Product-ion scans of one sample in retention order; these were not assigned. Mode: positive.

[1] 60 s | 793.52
# major (over 30%)
651.576 / 733.303 / 734.369 / 735.434 / 749.415
# moderate (10 to 30%)
509.336 / 610.399 / 652.666 / 669.603 / 750.364 / 751.514 / 782.693
# minor (up to 10%)
760.503 / 761.532

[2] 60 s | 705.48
# major (over 30%)
645.340 / 646.410 / 672.290
# moderate (10 to 30%)
521.369 / 613.353 / 647.390 / 673.526
# minor (up to 10%)
321.311 / 427.241 / 523.435 / 575.331 / 622.880 / 627.197 / 629.259

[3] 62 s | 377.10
# major (over 30%)
210.202 / 302.184 / 317.086 / 359.187
# moderate (10 to 30%)
115.078 / 178.114 / 207.166 / 286.282 / 290.060 / 305.276 / 307.968 / 318.207 / 320.117 / 329.651

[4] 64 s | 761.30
# major (over 30%)
701.127
# moderate (10 to 30%)
519.531 / 620.782 / 683.341 / 702.293 / 717.319
# minor (up to 10%)
417.350 / 577.444 / 590.485 / 619.372 / 715.989 / 726.443 / 728.556 / 729.693

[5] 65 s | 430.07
# major (over 30%)
141.038 / 249.312 / 296.232 / 301.178 / 302.328 / 314.126 / 318.047 / 330.932 / 345.125 / 347.006 / 355.169 / 371.380 / 372.158 / 410.982

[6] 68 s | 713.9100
# major (over 30%)
653.373 / 655.298
# moderate (10 to 30%)
435.368 / 557.849 / 654.220 / 667.737 / 669.458 / 680.302
# minor (up to 10%)
530.954 / 542.297 / 549.741 / 625.246 / 671.311 / 696.868

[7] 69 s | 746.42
# major (over 30%)
686.353 / 687.328 / 703.524
# moderate (10 to 30%)
685.680
# minor (up to 10%)
369.419 / 562.322 / 563.425 / 605.671 / 620.999 / 659.487 / 669.282 / 702.888 / 712.307 / 715.435

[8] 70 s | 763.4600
# major (over 30%)
621.388 / 663.493 / 704.247 / 705.289 / 719.359 / 720.467
# moderate (10 to 30%)
622.352 / 639.564 / 640.257 / 703.179 / 721.380 / 731.854 / 745.589
# minor (up to 10%)
730.416

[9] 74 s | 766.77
# major (over 30%)
706.514 / 707.411 / 708.416 / 723.455
# moderate (10 to 30%)
583.135 / 625.558 / 724.460 / 748.682
# minor (up to 10%)
583.756 / 624.482 / 679.487 / 705.512 / 733.472 / 735.479

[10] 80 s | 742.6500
# major (over 30%)
682.383 / 683.400
# moderate (10 to 30%)
684.540
# minor (up to 10%)
537.459 / 558.427 / 559.427 / 600.666 / 659.788 / 685.605 / 697.812 / 698.590 / 700.438 / 710.938 / 728.487

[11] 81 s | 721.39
# major (over 30%)
441.493 / 442.334 / 661.323
# moderate (10 to 30%)
302.115 / 537.223 / 660.660 / 662.266 / 663.360 / 688.422
# minor (up to 10%)
301.072 / 351.682 / 443.409 / 519.346 / 643.390

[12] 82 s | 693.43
# major (over 30%)
413.232 / 414.241
# moderate (10 to 30%)
301.097 / 302.279 / 415.296 / 633.139 / 660.525
# minor (up to 10%)
491.366 / 634.218 / 635.236 / 658.336 / 661.594 / 662.600 / 681.551

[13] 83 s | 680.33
# major (over 30%)
401.464 / 413.326 / 414.306 / 620.438 / 621.393
# moderate (10 to 30%)
302.336 / 469.240 / 488.790 / 529.361 / 589.785 / 623.099 / 642.832 / 646.242 / 661.318

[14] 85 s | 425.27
# major (over 30%)
237.022 / 265.056 / 266.179 / 282.156
# moderate (10 to 30%)
310.020 / 378.353
# minor (up to 10%)
238.148 / 267.191 / 298.156 / 308.110 / 342.915 / 365.070 / 398.254 / 406.373

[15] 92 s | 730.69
# major (over 30%)
670.433 / 671.349
# moderate (10 to 30%)
546.473 / 672.320
# minor (up to 10%)
349.367 / 524.489 / 545.420 / 547.506 / 548.485 / 669.485 / 687.396 / 696.424 / 699.574 / 711.932

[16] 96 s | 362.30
# major (over 30%)
180.881 / 227.136 / 251.184 / 280.021 / 286.316 / 301.077 / 302.084 / 305.339 / 343.277
# moderate (10 to 30%)
143.008 / 191.997 / 198.149 / 223.128 / 244.128

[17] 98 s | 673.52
# major (over 30%)
613.289 / 614.338
# moderate (10 to 30%)
489.307 / 615.280
# minor (up to 10%)
393.247 / 394.338 / 490.343 / 491.273

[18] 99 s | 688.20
# major (over 30%)
629.356
# moderate (10 to 30%)
627.340 / 628.735
# minor (up to 10%)
307.065 / 351.194 / 504.212 / 505.377 / 559.400 / 599.797 / 611.608 / 630.265 / 654.431 / 655.531 / 656.503

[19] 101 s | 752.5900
# major (over 30%)
569.489 / 693.354
# moderate (10 to 30%)
692.538 / 694.348
# minor (up to 10%)
547.589 / 568.726 / 570.508

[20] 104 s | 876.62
# major (over 30%)
816.652 / 817.427 / 818.506
# moderate (10 to 30%)
693.447 / 694.510 / 815.806
# minor (up to 10%)
673.415 / 691.658 / 692.598 / 717.402 / 733.623 / 788.604 / 799.614 / 808.392

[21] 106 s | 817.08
# major (over 30%)
756.576 / 757.484 / 772.397
# moderate (10 to 30%)
674.522 / 758.456 / 773.422
# minor (up to 10%)
632.508 / 633.530 / 673.698 / 675.622 / 692.544 / 755.383 / 771.500 / 774.424

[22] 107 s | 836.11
# major (over 30%)
775.428 / 776.428
# moderate (10 to 30%)
651.461 / 754.370 / 774.582 / 777.545
# minor (up to 10%)
552.227 / 650.521 / 652.432 / 653.547 / 747.736 / 752.474 / 791.329 / 792.420

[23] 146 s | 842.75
# major (over 30%)
782.677 / 783.504 / 784.435
# minor (up to 10%)
573.367 / 657.206 / 659.373 / 660.378 / 702.786 / 728.715 / 730.561 / 773.350 / 781.559 / 785.173 / 810.651

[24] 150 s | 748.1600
# major (over 30%)
688.307 / 689.320 / 704.556
# moderate (10 to 30%)
364.369 / 469.442 / 565.325 / 684.631 / 687.344 / 705.583 / 716.509 / 721.646 / 729.512
# minor (up to 10%)
463.098 / 607.434

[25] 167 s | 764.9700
# major (over 30%)
705.265 / 706.291 / 720.402 / 721.454
# moderate (10 to 30%)
622.554 / 623.418
# minor (up to 10%)
404.168 / 463.515 / 487.343 / 650.235 / 664.622 / 703.868 / 722.490 / 731.460

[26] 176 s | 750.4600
# major (over 30%)
567.438 / 625.462 / 626.641 / 690.623 / 691.416
# moderate (10 to 30%)
706.597 / 707.530
# minor (up to 10%)
364.280 / 566.449 / 603.530 / 689.790 / 705.808 / 715.464 / 717.442

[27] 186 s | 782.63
# major (over 30%)
599.526 / 723.424
# moderate (10 to 30%)
722.629
# minor (up to 10%)
577.495 / 598.677 / 600.595 / 721.635 / 724.468

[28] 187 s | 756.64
# major (over 30%)
696.356 / 697.404
# moderate (10 to 30%)
573.462
# minor (up to 10%)
441.269 / 550.706 / 551.484 / 571.628 / 572.482 / 698.382

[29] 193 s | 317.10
# major (over 30%)
170.087 / 186.154
# moderate (10 to 30%)
154.127 / 156.160 / 167.112 / 176.160 / 202.094 / 204.080 / 235.132 / 285.300 / 298.374
# minor (up to 10%)
200.053 / 227.869 / 244.982

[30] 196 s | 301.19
# major (over 30%)
140.124 / 154.198 / 245.188
# moderate (10 to 30%)
166.949 / 186.108 / 188.177 / 202.035 / 219.095 / 241.220 / 243.009 / 255.186 / 256.265 / 257.217 / 282.202

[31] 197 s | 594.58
# major (over 30%)
535.394
# moderate (10 to 30%)
411.155 / 460.013 / 466.026 / 482.260 / 495.599 / 521.042 / 534.160 / 536.251 / 547.509 / 550.320 / 551.292 / 584.205
# minor (up to 10%)
549.382

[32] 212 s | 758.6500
# major (over 30%)
698.435
# moderate (10 to 30%)
574.490 / 697.638 / 699.385
# minor (up to 10%)
551.748 / 552.536 / 573.659 / 575.436

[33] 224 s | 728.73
# major (over 30%)
668.244 / 669.323
# moderate (10 to 30%)
545.413 / 670.471
# minor (up to 10%)
522.514 / 523.468 / 543.589 / 544.635 / 546.412 / 684.576

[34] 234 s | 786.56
# major (over 30%)
726.434
# moderate (10 to 30%)
602.542 / 645.437 / 725.550 / 727.377 / 743.399
# minor (up to 10%)
402.242 / 580.506 / 600.581 / 601.706 / 603.612 / 663.537 / 728.493 / 742.639

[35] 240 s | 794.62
# major (over 30%)
509.213 / 734.286 / 735.479 / 750.430 / 751.433
# moderate (10 to 30%)
465.347 / 652.570 / 736.594 / 749.749
# minor (up to 10%)
373.307 / 510.196 / 512.188 / 538.255 / 752.475

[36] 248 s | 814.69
# major (over 30%)
673.546 / 754.461 / 770.406 / 771.487
# moderate (10 to 30%)
529.228 / 672.479 / 674.522 / 753.732 / 755.510 / 756.513 / 757.420 / 772.420
# minor (up to 10%)
464.331 / 528.317

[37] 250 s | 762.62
# major (over 30%)
621.452 / 637.235 / 718.667 / 719.479 / 720.478
# moderate (10 to 30%)
415.352 / 479.354 / 480.345 / 506.182 / 620.780 / 622.601 / 638.251 / 639.529 / 702.410

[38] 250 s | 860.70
# major (over 30%)
800.500
# moderate (10 to 30%)
676.584 / 799.668 / 801.450
# minor (up to 10%)
675.738 / 677.513 / 678.587 / 772.794 / 773.614 / 783.462 / 785.612 / 802.450 / 816.466 / 817.456

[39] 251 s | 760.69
# major (over 30%)
700.423
# moderate (10 to 30%)
699.304 / 701.455
# minor (up to 10%)
478.504 / 479.443 / 506.319 / 574.366 / 575.378 / 576.498 / 619.361 / 635.450 / 636.497 / 637.390 / 717.421

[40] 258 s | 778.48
# major (over 30%)
522.334 / 595.278 / 718.418 / 719.398 / 734.338
# moderate (10 to 30%)
495.778 / 594.292 / 735.413
# minor (up to 10%)
494.404 / 496.465 / 653.383 / 654.653 / 720.476 / 736.487

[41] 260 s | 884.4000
# major (over 30%)
770.405 / 795.527 / 797.529 / 808.541 / 823.431 / 824.443 / 825.462
# moderate (10 to 30%)
699.494 / 701.473 / 754.480 / 771.508 / 796.544 / 800.448 / 809.553

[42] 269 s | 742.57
# major (over 30%)
682.374 / 683.420
# moderate (10 to 30%)
698.426
# minor (up to 10%)
402.866 / 437.244 / 536.460 / 537.622 / 540.482 / 558.500 / 559.432 / 600.565 / 617.641 / 684.326 / 699.582

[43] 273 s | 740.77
# major (over 30%)
615.193 / 680.400 / 681.439 / 696.310 / 697.499
# moderate (10 to 30%)
577.488 / 578.484 / 599.484 / 616.352 / 617.475 / 682.558 / 698.519
# minor (up to 10%)
428.184 / 557.452

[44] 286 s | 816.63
# major (over 30%)
674.406 / 756.462 / 757.448 / 772.343
# moderate (10 to 30%)
773.414
# minor (up to 10%)
430.274 / 512.226 / 560.198 / 632.552 / 675.528 / 692.749 / 755.674 / 758.535 / 774.478

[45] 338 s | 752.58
# major (over 30%)
569.467 / 627.479 / 692.623 / 693.431
# moderate (10 to 30%)
568.646 / 628.587 / 708.421
# minor (up to 10%)
496.326 / 605.609 / 606.736 / 619.430 / 691.860 / 694.647 / 709.658

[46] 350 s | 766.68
# major (over 30%)
707.532 / 722.351 / 723.417
# moderate (10 to 30%)
583.703 / 624.452 / 625.486 / 706.697
# minor (up to 10%)
508.970 / 603.640 / 642.565 / 643.317 / 705.928 / 708.534 / 724.411

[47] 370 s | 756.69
# major (over 30%)
697.397
# moderate (10 to 30%)
573.477 / 696.577
# minor (up to 10%)
500.389 / 551.495 / 572.631 / 574.448 / 695.689 / 698.439

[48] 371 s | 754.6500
# major (over 30%)
571.422 / 695.433
# moderate (10 to 30%)
694.615
# minor (up to 10%)
549.577

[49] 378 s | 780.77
# major (over 30%)
597.363 / 721.411
# moderate (10 to 30%)
720.642
# minor (up to 10%)
496.184 / 523.399 / 575.555 / 598.536 / 719.598 / 722.402 / 736.337 / 737.415

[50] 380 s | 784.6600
# major (over 30%)
724.474 / 725.433
# moderate (10 to 30%)
600.572 / 601.533 / 723.771
# minor (up to 10%)
578.550 / 579.522 / 599.750 / 726.497 / 741.407 / 756.388

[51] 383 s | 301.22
# major (over 30%)
245.099
# moderate (10 to 30%)
171.174 / 188.010 / 239.192 / 241.028 / 246.187
# minor (up to 10%)
167.157 / 172.159 / 197.205 / 206.108 / 243.116 / 255.251 / 272.058 / 283.298

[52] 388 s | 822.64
# major (over 30%)
762.435 / 763.379
# moderate (10 to 30%)
761.652
# minor (up to 10%)
538.286 / 637.433 / 638.336 / 639.383 / 735.461 / 736.558 / 764.449 / 778.400 / 779.381

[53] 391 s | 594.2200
# major (over 30%)
535.373 / 550.179 / 551.242
# moderate (10 to 30%)
411.288 / 462.895 / 478.441 / 489.682 / 503.257 / 521.148 / 552.211 / 562.697 / 563.366 / 575.553 / 576.506

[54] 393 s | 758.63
# major (over 30%)
698.446
# moderate (10 to 30%)
574.508 / 697.626 / 699.391
# minor (up to 10%)
552.530 / 573.492 / 575.551

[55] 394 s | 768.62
# major (over 30%)
709.473
# moderate (10 to 30%)
708.679 / 725.449
# minor (up to 10%)
563.437 / 584.733 / 585.630 / 626.652 / 627.582 / 644.466 / 645.435 / 707.587 / 724.295

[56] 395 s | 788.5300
# major (over 30%)
646.493 / 728.412 / 744.399 / 745.474
# moderate (10 to 30%)
647.474 / 727.405 / 729.549 / 743.672
# minor (up to 10%)
428.317 / 506.361 / 522.263 / 604.376 / 664.469 / 665.554

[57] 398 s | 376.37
# major (over 30%)
206.212 / 263.164 / 316.963 / 317.914 / 319.115 / 345.230
# moderate (10 to 30%)
165.106 / 247.015 / 249.021 / 293.008 / 312.165 / 315.265 / 316.208 / 329.345

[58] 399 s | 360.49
# major (over 30%)
180.232 / 207.151 / 212.218 / 242.191 / 242.976 / 265.128 / 271.128 / 275.298 / 299.093 / 301.289 / 302.232 / 303.159 / 342.350 / 343.193

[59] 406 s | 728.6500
# major (over 30%)
669.406
# moderate (10 to 30%)
545.433 / 668.679
# minor (up to 10%)
523.460 / 544.676 / 546.489 / 667.438 / 670.483 / 684.440 / 685.489

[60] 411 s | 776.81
# major (over 30%)
716.377
# moderate (10 to 30%)
715.454 / 717.472 / 732.394 / 733.409
# minor (up to 10%)
463.294 / 591.475 / 592.317 / 593.291 / 634.456 / 635.526 / 652.470 / 653.643

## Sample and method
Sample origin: Mus musculus
Mass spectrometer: LTQ FT
Study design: Mouse embryo tissue sections at embryonic day 12.5 or 15.5 were analysed by nanoDESI mass spectrometry with data-dependent MS/MS. Different embryonic regions (spinal cord, motor pool, limb, abdomen, trunk) and solvents were sampled, covering phospholipids and small metabolites.
Preparation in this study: Tissue sections analysed by nanospray desorption electrospray ionization (nanoDESI) on LTQ FT with data-dependent acquisition; various spray solvents (methanol, acetonitrile, acetone, ethyl acetate) and m/z ranges.
Extract: ethyl acetate/methanol
Time: embryonic day 12.5
Material: spinal cord tissue section
Title: mouse embryo tissue section nanoDESI data dependent collection
